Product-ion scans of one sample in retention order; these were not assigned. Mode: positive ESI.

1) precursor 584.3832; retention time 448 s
{"peaks": [[584.3820, 999], [89.0589, 56], [133.0851, 44], [582.4104, 42], [177.1131, 28], [581.8972, 25], [221.1407, 22], [573.3914, 21], [573.8897, 19], [199.1249, 15]]}

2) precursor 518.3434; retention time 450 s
{"peaks": [[518.3436, 999], [177.1127, 46], [89.0608, 46], [133.0850, 37], [515.3968, 36], [516.3800, 32], [309.2835, 30], [395.2212, 24], [507.8483, 23], [155.1005, 22]]}

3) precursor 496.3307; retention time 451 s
{"peaks": [[496.3292, 999], [133.0847, 57], [177.1107, 50], [89.0606, 41], [144.0791, 29], [493.3265, 29], [210.1166, 28], [188.1046, 21], [155.0966, 19], [85.1003, 18]]}

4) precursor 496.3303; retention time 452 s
{"peaks": [[496.3304, 999], [133.0837, 57], [493.3333, 36], [494.3460, 33], [373.2190, 28], [89.0612, 27], [485.3376, 24], [210.1190, 23], [177.1130, 19], [313.2663, 19]]}

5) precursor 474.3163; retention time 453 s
{"peaks": [[474.3173, 999], [221.1406, 46], [471.3684, 43], [309.2822, 43], [89.0574, 38], [177.1108, 38], [133.0825, 34], [351.1978, 34], [427.3491, 23], [166.0895, 20]]}

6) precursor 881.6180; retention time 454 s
{"peaks": [[881.6174, 999], [877.6602, 14], [877.5383, 11], [879.6395, 11], [879.5200, 11], [878.6597, 10], [878.5934, 8], [879.6044, 8], [184.0712, 7], [878.0606, 7]]}

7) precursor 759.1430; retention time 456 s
{"peaks": [[759.1409, 999], [757.4889, 462], [757.1518, 281], [89.0582, 69], [133.0866, 55], [755.8336, 36], [751.4747, 31], [755.5233, 31], [752.1425, 29], [177.1104, 26]]}

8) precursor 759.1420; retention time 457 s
{"peaks": [[759.1396, 999], [757.4880, 254], [757.1528, 195], [133.0841, 71], [89.0598, 69], [177.1106, 62], [166.0916, 33], [755.5572, 21], [755.8472, 20], [144.0769, 19]]}

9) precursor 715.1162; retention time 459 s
{"peaks": [[715.1136, 999], [713.4622, 240], [713.1270, 215], [133.0852, 58], [89.0590, 51], [177.1119, 37], [707.7889, 28], [221.1370, 26], [210.1167, 20], [711.8093, 20]]}

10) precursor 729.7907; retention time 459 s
{"peaks": [[729.7905, 999], [728.1366, 278], [727.8046, 174], [133.0859, 44], [177.1122, 43], [89.0582, 39], [727.5613, 30], [727.4893, 22], [722.7939, 21], [722.1218, 18]]}

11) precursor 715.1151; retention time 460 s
{"peaks": [[715.1137, 999], [713.4595, 301], [713.1281, 193], [133.0861, 46], [177.1105, 36], [89.0605, 31], [711.8087, 27], [707.7830, 26], [166.0894, 24], [232.1333, 21]]}

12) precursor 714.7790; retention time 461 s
{"peaks": [[714.7784, 999], [713.1281, 254], [89.0598, 86], [177.1118, 65], [133.0846, 54], [188.1031, 46], [707.7833, 29], [221.1357, 27], [144.0767, 26], [685.7606, 26]]}
